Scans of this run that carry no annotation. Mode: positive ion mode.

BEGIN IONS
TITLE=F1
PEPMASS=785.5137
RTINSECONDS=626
785.516 100
782.576 3
762.519 2
731.507 5
649.513 2
648.515 5
647.503 16
605.551 6
604.545 4
603.540 11
417.249 3
185.076 4
184.074 67
146.982 4
END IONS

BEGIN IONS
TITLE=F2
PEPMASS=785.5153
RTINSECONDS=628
785.515 100
782.571 2
763.021 2
762.512 2
731.501 2
725.453 2
723.487 2
722.552 3
648.509 2
647.502 6
605.556 3
604.540 2
603.533 6
475.287 2
185.076 2
184.074 48
146.981 3
END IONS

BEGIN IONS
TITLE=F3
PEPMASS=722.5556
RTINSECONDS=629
722.556 100
719.479 1
581.500 1
337.273 2
184.074 5
END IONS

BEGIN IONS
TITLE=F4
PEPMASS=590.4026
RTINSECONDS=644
590.400 100
588.551 5
587.551 14
282.279 4
264.267 4
END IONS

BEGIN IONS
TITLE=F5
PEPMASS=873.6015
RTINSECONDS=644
873.604 100
871.742 6
737.512 1
687.501 1
679.468 1
577.521 1
576.506 1
575.506 3
505.340 1
447.298 2
389.251 2
215.148 1
186.124 2
184.074 15
175.135 1
157.104 1
117.090 2
99.080 1
END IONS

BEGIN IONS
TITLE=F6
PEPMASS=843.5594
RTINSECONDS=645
843.557 100
841.569 2
823.534 2
820.555 1
782.578 2
723.502 1
707.467 1
701.543 1
700.537 4
699.536 4
649.412 2
591.378 2
533.332 2
475.289 2
200.119 2
185.075 1
184.073 10
87.045 2
END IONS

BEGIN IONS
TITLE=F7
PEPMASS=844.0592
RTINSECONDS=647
844.059 100
841.590 1
821.549 1
821.063 1
820.560 1
765.508 1
707.455 2
700.543 1
699.539 2
649.415 2
591.375 2
533.331 2
532.475 2
475.289 2
417.246 2
184.073 8
99.084 1
87.046 2
END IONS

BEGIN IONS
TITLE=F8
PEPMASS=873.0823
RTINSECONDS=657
873.078 100
870.612 2
869.707 1
850.071 1
849.572 1
823.551 1
765.503 2
707.460 1
649.415 1
601.519 1
591.374 2
575.499 1
533.330 2
475.296 1
417.247 2
203.128 1
184.074 4
99.082 1
END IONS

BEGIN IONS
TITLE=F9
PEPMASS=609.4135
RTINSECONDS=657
609.414 100
607.521 4
467.807 2
447.289 2
409.780 2
380.244 2
117.091 2
END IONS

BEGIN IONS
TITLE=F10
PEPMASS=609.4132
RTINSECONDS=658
609.414 100
607.513 2
563.372 2
505.335 2
409.270 1
280.263 3
END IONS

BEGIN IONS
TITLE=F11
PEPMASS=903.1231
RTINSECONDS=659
903.125 100
901.606 6
901.288 1
899.760 1
872.571 1
854.591 1
843.498 1
796.545 1
737.503 2
735.505 1
719.498 1
679.472 2
621.427 1
563.390 2
505.333 1
389.252 2
184.072 1
175.130 1
END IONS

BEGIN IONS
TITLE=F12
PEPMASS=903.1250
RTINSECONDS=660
903.124 100
901.608 6
900.754 1
899.760 1
796.557 1
737.494 1
679.469 1
621.423 2
563.383 1
505.338 2
447.292 2
389.252 1
302.211 1
215.140 1
186.127 1
184.077 1
175.134 1
117.092 2
END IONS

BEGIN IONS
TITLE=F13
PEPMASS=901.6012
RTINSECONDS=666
901.601 100
899.755 2
899.619 2
899.121 1
898.765 7
897.755 5
824.554 1
823.541 1
765.502 1
708.454 1
707.452 2
649.409 2
591.372 3
533.330 2
475.285 2
417.250 2
157.120 1
101.097 1
END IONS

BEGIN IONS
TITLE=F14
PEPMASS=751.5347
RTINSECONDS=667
751.536 100
613.555 1
576.511 1
523.328 1
498.312 1
497.309 6
496.296 2
495.295 4
470.289 1
469.279 3
392.299 2
363.292 6
313.270 1
307.295 1
264.266 1
184.073 10
164.010 1
125.084 1
END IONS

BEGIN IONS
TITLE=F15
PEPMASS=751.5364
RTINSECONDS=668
751.536 100
749.571 2
707.495 4
613.542 2
607.500 2
498.319 2
497.307 13
496.290 2
495.290 3
392.295 3
364.275 2
363.290 11
313.272 2
311.262 2
264.267 2
184.072 19
149.133 2
END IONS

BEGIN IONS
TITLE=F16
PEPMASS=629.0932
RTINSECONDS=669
629.095 100
585.534 3
447.296 3
END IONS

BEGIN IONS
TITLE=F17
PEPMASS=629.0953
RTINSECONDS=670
629.095 100
627.412 1
626.305 1
585.535 2
563.382 2
505.334 2
447.292 2
438.296 2
389.262 1
380.248 2
175.130 2
END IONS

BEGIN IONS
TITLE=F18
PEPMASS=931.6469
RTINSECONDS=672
931.645 100
911.631 1
795.561 1
786.506 1
737.508 1
679.462 1
621.414 1
563.377 2
505.342 1
447.297 2
186.126 3
184.072 2
END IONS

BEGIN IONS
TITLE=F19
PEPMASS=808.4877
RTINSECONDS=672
808.488 100
805.567 3
769.484 5
672.502 3
671.503 8
649.528 3
624.514 3
552.248 6
487.217 6
480.257 2
373.215 4
301.213 3
264.272 2
185.989 5
185.075 4
184.075 74
167.979 4
164.008 6
END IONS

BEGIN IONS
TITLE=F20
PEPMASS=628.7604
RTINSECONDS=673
628.761 100
625.377 1
625.304 1
622.418 1
621.431 1
585.540 1
447.294 2
438.288 1
409.768 1
409.269 1
389.255 2
380.243 1
186.125 1
END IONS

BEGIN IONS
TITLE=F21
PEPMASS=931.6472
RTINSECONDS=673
931.645 100
911.635 1
853.605 2
737.490 1
679.450 1
621.424 1
563.385 2
505.335 1
447.287 1
389.247 1
184.073 2
157.103 1
END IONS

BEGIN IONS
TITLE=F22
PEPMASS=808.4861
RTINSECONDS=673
808.487 100
805.561 4
769.481 6
672.507 4
671.505 9
649.520 3
552.246 6
530.278 3
488.226 4
487.223 7
480.255 6
415.221 6
373.215 8
264.269 4
185.078 6
184.073 77
167.978 7
164.011 3
END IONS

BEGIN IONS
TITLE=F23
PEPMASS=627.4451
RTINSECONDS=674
625.404 34
625.308 43
625.038 20
624.382 51
624.040 100
621.426 24
542.017 19
525.356 18
496.330 20
447.278 18
438.292 35
409.265 18
389.251 19
380.246 30
END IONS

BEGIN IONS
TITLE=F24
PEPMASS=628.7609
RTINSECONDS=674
628.760 100
625.384 1
625.307 2
612.751 1
563.383 2
505.338 2
467.818 1
447.296 2
409.267 2
390.265 1
389.254 1
175.130 1
END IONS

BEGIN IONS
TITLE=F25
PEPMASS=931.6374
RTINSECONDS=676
931.635 100
929.147 2
928.654 2
823.545 1
765.497 1
737.500 1
707.455 1
679.451 1
649.417 1
621.424 1
592.378 1
591.375 1
476.289 1
475.283 2
200.119 2
186.125 2
184.076 1
101.097 1
END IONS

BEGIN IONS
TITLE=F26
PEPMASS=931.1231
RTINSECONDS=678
931.121 100
928.648 2
908.128 1
907.616 1
881.571 1
766.505 1
707.457 2
679.471 1
650.421 2
649.415 2
591.379 2
533.327 1
475.294 1
258.162 1
184.073 1
175.139 1
117.092 1
87.045 2
END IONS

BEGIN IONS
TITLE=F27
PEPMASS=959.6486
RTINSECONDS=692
959.642 100
957.149 2
765.503 2
533.342 2
475.290 2
417.248 3
200.124 2
99.081 2
87.044 2
END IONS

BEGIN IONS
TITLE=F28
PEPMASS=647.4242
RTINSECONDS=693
647.426 100
645.491 4
644.616 4
632.086 7
563.374 4
505.340 5
438.311 4
351.225 4
342.213 5
264.269 32
252.276 4
END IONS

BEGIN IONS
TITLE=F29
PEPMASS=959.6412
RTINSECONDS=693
959.643 100
957.668 3
873.083 3
766.504 3
765.503 3
707.462 4
563.375 3
533.329 2
END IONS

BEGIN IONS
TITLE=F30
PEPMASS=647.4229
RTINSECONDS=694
647.427 100
632.422 9
447.286 6
264.271 23
END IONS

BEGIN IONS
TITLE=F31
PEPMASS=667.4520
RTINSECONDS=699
667.453 100
652.095 2
651.776 2
651.435 2
621.410 2
510.562 3
503.309 1
481.812 2
447.286 1
438.288 1
389.258 1
END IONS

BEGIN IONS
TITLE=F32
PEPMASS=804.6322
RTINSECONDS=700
804.635 100
802.874 1
802.536 2
802.480 1
801.496 2
523.325 2
264.270 2
184.073 7
END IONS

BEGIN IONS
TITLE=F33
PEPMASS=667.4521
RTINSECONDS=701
667.452 100
652.102 1
651.775 2
651.441 3
648.427 1
621.426 1
617.402 1
612.421 1
510.566 1
481.812 1
467.309 1
452.293 1
423.268 1
417.260 1
380.749 1
331.215 1
311.297 1
157.126 1
END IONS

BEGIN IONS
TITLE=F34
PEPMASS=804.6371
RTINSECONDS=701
804.634 100
802.535 2
801.495 1
783.891 1
628.605 1
373.204 1
264.269 5
184.073 9
END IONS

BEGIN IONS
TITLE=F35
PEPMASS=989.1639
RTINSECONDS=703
989.164 100
986.666 2
986.186 2
707.464 2
99.081 3
END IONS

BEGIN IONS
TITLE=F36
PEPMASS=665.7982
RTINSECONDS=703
663.443 33
662.459 23
652.113 58
651.762 100
651.440 75
643.954 24
621.413 31
591.367 24
563.380 34
533.336 23
510.558 32
496.336 34
423.264 32
409.766 21
409.269 54
380.746 22
117.090 24
END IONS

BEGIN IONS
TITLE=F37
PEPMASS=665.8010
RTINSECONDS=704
652.108 93
651.769 100
651.440 96
649.432 42
563.379 45
533.310 42
511.562 62
510.568 70
496.330 68
467.305 46
447.301 49
438.290 67
409.266 48
389.256 46
380.248 54
313.196 40
186.122 39
175.133 45
END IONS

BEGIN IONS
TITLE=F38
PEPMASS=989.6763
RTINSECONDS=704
989.677 100
987.195 3
986.680 6
649.407 3
591.373 3
417.247 3
END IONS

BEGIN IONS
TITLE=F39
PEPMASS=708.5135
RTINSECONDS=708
706.469 4
706.139 7
705.796 11
705.550 5
665.454 10
664.458 39
663.456 75
609.391 9
608.398 39
607.392 100
553.337 7
552.334 26
551.331 89
497.270 7
496.275 22
495.266 52
439.211 9
END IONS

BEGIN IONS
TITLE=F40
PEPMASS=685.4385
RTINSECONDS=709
685.439 100
END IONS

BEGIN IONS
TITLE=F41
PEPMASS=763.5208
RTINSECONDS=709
760.588 4
624.510 8
623.506 18
184.074 48
102.074 8
101.071 100
END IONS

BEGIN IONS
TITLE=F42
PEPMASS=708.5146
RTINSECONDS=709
708.510 9
706.476 4
706.127 3
705.802 6
705.468 4
665.464 8
664.463 31
663.458 86
609.404 7
608.396 44
607.393 100
553.331 4
552.331 31
551.331 78
497.278 7
496.271 20
495.269 57
439.204 9
END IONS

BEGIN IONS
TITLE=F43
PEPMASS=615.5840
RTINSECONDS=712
615.582 100
612.393 2
END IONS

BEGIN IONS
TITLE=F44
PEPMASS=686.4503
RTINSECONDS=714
686.451 100
684.438 1
683.440 3
671.784 2
671.454 3
671.122 3
670.784 2
667.788 1
591.373 1
533.331 2
475.298 2
423.262 1
END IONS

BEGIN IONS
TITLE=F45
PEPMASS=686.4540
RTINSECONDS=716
686.452 100
684.438 2
683.436 2
679.469 1
671.449 3
671.117 4
670.783 2
667.474 1
510.333 2
475.291 2
438.278 1
423.267 3
417.248 1
394.246 3
359.204 2
END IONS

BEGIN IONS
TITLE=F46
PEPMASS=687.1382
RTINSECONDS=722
687.138 100
685.438 8
671.452 1
671.115 1
670.788 1
649.422 1
621.423 1
563.379 1
505.337 2
496.332 1
487.320 1
438.286 2
389.260 1
380.253 1
175.131 1
157.104 1
END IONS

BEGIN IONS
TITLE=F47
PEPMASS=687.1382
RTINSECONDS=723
687.138 100
685.438 7
621.429 1
447.294 1
438.294 1
380.249 1
351.225 1
186.131 1
175.136 1
117.089 1
END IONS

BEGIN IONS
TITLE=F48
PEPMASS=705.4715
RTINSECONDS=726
705.470 100
703.429 4
690.465 5
690.131 10
687.473 6
687.135 21
686.809 11
END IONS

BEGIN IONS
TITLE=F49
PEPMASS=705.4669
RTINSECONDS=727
705.469 100
690.798 4
690.465 4
690.120 5
687.788 4
687.464 9
687.148 9
686.811 13
END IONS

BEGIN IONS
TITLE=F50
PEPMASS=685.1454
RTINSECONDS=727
683.446 46
680.474 17
679.470 19
621.421 18
616.557 36
616.500 39
615.552 79
615.502 44
614.548 100
496.831 18
447.296 28
438.292 35
380.249 24
END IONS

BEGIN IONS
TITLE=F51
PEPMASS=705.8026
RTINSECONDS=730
705.801 100
690.799 2
690.458 5
690.136 3
687.144 2
686.785 2
641.510 3
640.566 7
597.391 2
568.368 2
481.305 3
452.271 3
417.253 2
END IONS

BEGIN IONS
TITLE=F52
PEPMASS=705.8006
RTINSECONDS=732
705.801 100
691.127 2
690.800 4
690.467 5
690.128 8
687.149 2
676.141 2
640.566 4
591.375 2
510.326 2
475.293 2
452.289 2
END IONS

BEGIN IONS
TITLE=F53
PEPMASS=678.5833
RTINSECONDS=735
678.583 100
184.076 2
END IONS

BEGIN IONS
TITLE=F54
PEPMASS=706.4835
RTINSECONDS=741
706.484 100
467.319 1
186.120 1
END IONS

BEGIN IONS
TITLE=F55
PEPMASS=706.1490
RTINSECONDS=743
706.150 100
554.384 1
467.311 1
117.093 1
END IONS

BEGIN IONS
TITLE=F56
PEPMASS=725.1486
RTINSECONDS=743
725.148 100
721.475 5
710.153 8
709.806 7
707.155 6
706.823 13
706.484 22
706.143 9
686.440 9
685.452 19
481.311 8
END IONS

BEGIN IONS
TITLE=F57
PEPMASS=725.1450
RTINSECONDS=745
725.147 100
710.143 3
709.823 3
709.475 6
707.149 4
706.812 5
706.487 16
706.157 9
686.441 3
685.437 10
END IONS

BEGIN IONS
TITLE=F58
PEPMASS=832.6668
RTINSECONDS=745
832.667 100
725.142 1
184.075 2
END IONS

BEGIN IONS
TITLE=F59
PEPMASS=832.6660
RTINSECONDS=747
832.668 100
184.070 1
END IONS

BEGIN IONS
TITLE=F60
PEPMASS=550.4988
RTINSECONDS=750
550.506 100
346.346 44
239.181 87
171.116 41
157.101 41
145.101 40
END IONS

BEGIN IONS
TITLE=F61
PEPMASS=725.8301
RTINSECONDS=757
725.831 100
706.146 5
686.430 6
685.440 10
654.584 5
591.496 7
554.368 4
END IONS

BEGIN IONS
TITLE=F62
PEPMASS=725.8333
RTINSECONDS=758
725.833 100
709.819 4
686.444 6
685.439 11
END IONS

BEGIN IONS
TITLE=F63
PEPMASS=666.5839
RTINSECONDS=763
666.583 100
663.466 3
510.568 6
311.294 3
END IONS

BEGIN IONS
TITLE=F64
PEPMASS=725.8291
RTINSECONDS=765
725.830 100
724.111 1
686.439 3
685.437 5
563.362 1
357.158 2
END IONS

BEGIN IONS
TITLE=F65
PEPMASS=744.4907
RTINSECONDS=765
744.495 100
741.992 5
729.162 6
726.169 5
725.831 13
725.490 12
184.073 34
END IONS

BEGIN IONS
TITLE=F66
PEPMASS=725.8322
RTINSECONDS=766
725.831 100
686.441 2
685.443 5
591.490 2
496.327 2
342.220 2
END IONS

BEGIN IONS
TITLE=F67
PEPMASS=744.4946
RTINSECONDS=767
744.494 100
742.474 5
729.158 6
728.822 11
725.825 15
725.511 5
184.074 21
END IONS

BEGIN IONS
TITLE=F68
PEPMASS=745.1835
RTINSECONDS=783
745.179 73
742.573 9
681.608 11
680.601 12
184.075 100
END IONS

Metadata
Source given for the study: food metagenome
Instrument: maXis
Study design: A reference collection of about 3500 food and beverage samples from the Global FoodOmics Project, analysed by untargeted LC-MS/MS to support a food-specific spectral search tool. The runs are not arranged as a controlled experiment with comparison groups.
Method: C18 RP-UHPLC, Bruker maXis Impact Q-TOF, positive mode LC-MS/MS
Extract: ethanol
Material: food and beverage
Data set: Global Foodomics dataset 3500
Repository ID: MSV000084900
